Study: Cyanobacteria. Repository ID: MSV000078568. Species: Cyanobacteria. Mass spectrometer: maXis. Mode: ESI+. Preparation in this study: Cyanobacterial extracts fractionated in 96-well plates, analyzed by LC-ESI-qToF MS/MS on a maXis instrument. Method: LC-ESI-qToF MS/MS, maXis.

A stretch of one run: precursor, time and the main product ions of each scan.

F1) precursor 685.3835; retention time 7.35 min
158.9648 / 0.126, 168.0589 / 0.118,
211.0948 / 0.178, 239.2421 / 0.123,
247.2389 / 0.118, 285.2496 / 0.235,
313.2748 / 0.303, 314.2866 / 0.194,
315.1138 / 0.126, 356.0499 / 0.123,
416.1749 / 0.123, 429.1719 / 0.507,
430.1769 / 0.152, 434.8564 / 0.147,
457.3141 / 0.156, 484.3681 / 0.118,
496.2039 / 0.126, 497.3085 / 1.000,
498.3125 / 0.116, 499.3091 / 0.211,
507.3680 / 0.173, 530.1279 / 0.128,
583.3766 / 0.147, 681.4283 / 0.178,
682.4128 / 0.192, 683.3186 / 0.116,
683.3993 / 0.149, 683.4354 / 0.114

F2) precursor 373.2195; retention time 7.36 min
149.0865 / 0.759, 164.1054 / 0.828,
178.1358 / 0.741, 185.9626 / 0.776,
191.1822 / 0.724, 220.1024 / 1.000,
237.0786 / 0.897, 258.2389 / 0.776,
304.1708 / 0.690, 325.1225 / 0.620,
332.1974 / 0.638, 342.1624 / 0.707,
371.1467 / 0.414, 371.2597 / 0.793

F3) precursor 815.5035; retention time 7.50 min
164.1074 / 0.254, 165.1100 / 0.106,
171.1114 / 0.062, 275.2059 / 0.046,
313.2687 / 0.089, 346.2352 / 0.267,
347.2359 / 0.064, 348.2422 / 0.045,
374.2317 / 1.000, 375.2347 / 0.211,
555.3332 / 0.052, 555.4023 / 0.056,
778.4514 / 0.046, 797.5085 / 0.042

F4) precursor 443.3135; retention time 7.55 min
127.0728 / 0.643, 128.9597 / 0.557,
151.1494 / 0.700, 158.9723 / 0.600,
182.0564 / 0.600, 203.0189 / 0.586,
247.0888 / 0.586, 261.0577 / 0.728,
283.0993 / 0.700, 287.1452 / 0.671,
307.6691 / 0.600, 311.1256 / 0.800,
334.1736 / 0.800, 341.6952 / 0.586,
374.2144 / 0.886, 381.6891 / 0.671,
385.6808 / 0.657, 393.2213 / 0.900,
395.3156 / 0.728, 402.9612 / 0.657,
406.2156 / 0.600, 410.1559 / 0.857,
420.2733 / 0.685, 423.6992 / 0.643,
424.2442 / 0.586, 425.1465 / 0.614,
427.2541 / 0.572, 441.2779 / 1.000

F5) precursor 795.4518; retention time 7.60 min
184.0731 / 0.477, 185.0654 / 0.375,
213.2042 / 0.383, 243.0853 / 0.586,
245.1468 / 0.445, 255.1588 / 0.437,
258.1589 / 0.375, 285.2395 / 0.422,
286.2480 / 0.469, 301.2139 / 0.430,
313.2676 / 0.609, 349.1931 / 0.531,
368.0647 / 0.383, 374.2456 / 0.375,
390.1058 / 0.445, 469.2779 / 1.000,
470.2729 / 0.422, 479.3225 / 0.399,
519.3239 / 0.391, 537.2042 / 0.523,
547.3987 / 0.399, 640.2855 / 0.399,
641.4063 / 0.617, 653.3790 / 0.820,
654.3803 / 0.633, 749.4417 / 0.883,
792.5627 / 0.375, 793.4583 / 0.547

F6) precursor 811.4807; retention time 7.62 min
205.0914 / 0.120, 219.2030 / 0.147,
272.1738 / 0.142, 275.0740 / 0.118,
276.9287 / 0.120, 285.2390 / 0.513,
313.2732 / 0.196, 365.2255 / 0.244,
373.2335 / 0.127, 374.2299 / 0.300,
381.1918 / 0.133, 385.1793 / 0.149,
419.2053 / 0.120, 443.1862 / 0.122,
469.2791 / 1.000, 470.2824 / 0.336,
480.3560 / 0.184, 481.1808 / 0.136,
502.2917 / 0.118, 555.3011 / 0.167,
583.3145 / 0.240, 635.4438 / 0.129,
648.6219 / 0.118, 707.4305 / 0.160,
754.6172 / 0.124, 765.4393 / 0.233,
809.4725 / 0.191, 809.5468 / 0.133

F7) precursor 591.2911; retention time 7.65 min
135.0421 / 0.215, 138.1372 / 0.186,
166.0859 / 1.000, 182.0379 / 0.183,
185.1415 / 0.164, 214.9925 / 0.161,
236.0913 / 0.733, 267.1359 / 0.302,
278.2553 / 0.170, 299.2042 / 0.186,
326.6535 / 0.161, 346.2651 / 0.183,
368.7300 / 0.161, 369.1390 / 0.180,
415.2254 / 0.167, 432.3046 / 0.727,
433.3158 / 0.325, 454.2928 / 0.235,
469.9325 / 0.170, 534.3757 / 0.170,
550.2343 / 0.193, 555.3385 / 0.505,
556.3399 / 0.264, 587.9963 / 0.206,
588.3174 / 0.816, 588.4242 / 0.190,
589.3120 / 0.498, 589.4075 / 0.797

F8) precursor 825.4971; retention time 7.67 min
165.1310 / 0.133, 229.0906 / 0.150,
313.2751 / 0.320, 314.2672 / 0.116,
348.2232 / 0.116, 349.1988 / 0.211,
351.2146 / 0.368, 352.2407 / 0.116,
357.2345 / 0.119, 359.2082 / 0.114,
374.2355 / 0.114, 413.2578 / 0.133,
432.9463 / 0.133, 438.1753 / 0.114,
439.4927 / 0.128, 497.3075 / 1.000,
498.3160 / 0.203, 499.2506 / 0.136,
523.2690 / 0.116, 569.2912 / 0.298,
570.2985 / 0.172, 573.2654 / 0.116,
606.3939 / 0.116, 645.4791 / 0.174,
822.5250 / 0.199, 823.0344 / 0.174,
823.3768 / 0.150, 823.5204 / 0.537

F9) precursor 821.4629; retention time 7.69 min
185.0522 / 0.145, 229.0766 / 0.125,
243.0734 / 0.125, 251.1096 / 0.125,
267.1479 / 0.142, 269.1744 / 0.130,
288.2326 / 0.123, 309.1375 / 0.120,
313.2717 / 0.348, 351.2149 / 0.495,
352.2166 / 0.289, 368.1953 / 0.159,
462.8841 / 0.127, 472.2349 / 0.142,
475.3312 / 0.221, 487.2026 / 0.150,
497.3100 / 1.000, 498.3153 / 0.375,
507.4112 / 0.132, 565.2599 / 0.159,
567.2775 / 0.145, 569.2935 / 0.608,
570.2987 / 0.191, 605.4769 / 0.216,
661.3710 / 0.123, 755.4438 / 0.218,
799.2174 / 0.135, 807.5148 / 0.120

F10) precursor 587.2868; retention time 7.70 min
113.0996 / 0.115, 135.0416 / 0.103,
154.0088 / 0.122, 171.1200 / 0.113,
179.1448 / 0.136, 180.1499 / 0.113,
186.0886 / 0.380, 223.1292 / 0.789,
262.1042 / 0.197, 270.1194 / 0.108,
332.2271 / 0.101, 363.1340 / 0.120,
376.2466 / 0.106, 396.2099 / 0.430,
397.2198 / 0.162, 414.2226 / 1.000,
415.2280 / 0.425, 416.2529 / 0.120,
421.2557 / 0.237, 422.2633 / 0.143,
427.2488 / 0.207, 472.3474 / 0.106,
511.2523 / 0.155, 528.3091 / 0.197,
555.3519 / 0.113, 572.3509 / 0.103,
584.4527 / 0.139, 585.4968 / 0.164

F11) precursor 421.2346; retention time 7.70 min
109.0995 / 0.179, 158.9967 / 0.204,
169.0855 / 0.179, 199.0773 / 0.175,
209.1559 / 0.182, 211.0656 / 0.292,
213.0797 / 0.175, 229.0716 / 0.347,
237.0775 / 0.460, 251.0941 / 0.715,
252.0990 / 0.190, 269.1098 / 0.409,
284.1292 / 0.179, 289.1477 / 0.175,
293.1293 / 0.529, 297.1047 / 0.175,
313.2734 / 0.485, 331.1577 / 0.245,
340.7308 / 0.204, 346.2134 / 0.215,
349.1679 / 0.471, 363.7031 / 0.354,
367.1786 / 1.000, 377.1753 / 0.270,
385.1847 / 0.245, 401.1582 / 0.204,
414.2698 / 0.182, 419.2219 / 0.774

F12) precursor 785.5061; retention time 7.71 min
133.1026 / 0.059, 145.1060 / 0.093,
159.1157 / 0.076, 169.1187 / 0.062,
183.1109 / 0.060, 187.1491 / 0.120,
219.1339 / 0.063, 227.1169 / 0.064,
257.1905 / 0.067, 275.2032 / 0.377,
293.2098 / 0.113, 313.0512 / 0.059,
313.2754 / 1.000, 314.2758 / 0.314,
331.2209 / 0.074, 349.2380 / 0.211,
367.2485 / 0.236, 587.4667 / 0.312,
588.4758 / 0.140, 603.4523 / 0.061,
605.4771 / 0.699, 606.4814 / 0.382,
607.4805 / 0.110, 623.4930 / 0.062,
625.4417 / 0.072, 753.5143 / 0.069,
782.4913 / 0.073, 783.4195 / 0.061
